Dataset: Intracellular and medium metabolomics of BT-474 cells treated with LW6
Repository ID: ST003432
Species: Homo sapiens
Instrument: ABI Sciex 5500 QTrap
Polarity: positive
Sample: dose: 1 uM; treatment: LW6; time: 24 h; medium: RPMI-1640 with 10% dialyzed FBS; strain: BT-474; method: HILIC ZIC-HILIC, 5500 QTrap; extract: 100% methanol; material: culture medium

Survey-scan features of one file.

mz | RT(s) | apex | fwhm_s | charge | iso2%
86.096 | 223 | 4.6e4 | 11 | - | -
69.070 | 228 | 1.2e3 | 17 | - | -
69.070 | 263 | 1.5e6 | 10 | - | -
86.096 | 264 | 2.4e6 | 11 | - | -
90.055 | 382 | 2.7e6 | 8 | - | -
76.039 | 415 | 2.5e5 | 10 | - | -
122.027 | 436 | 2.9e4 | 17 | - | -
60.080 | 605 | 2.8e4 | 19 | - | -
60.080 | 695 | 2.8e2 | 7 | - | -
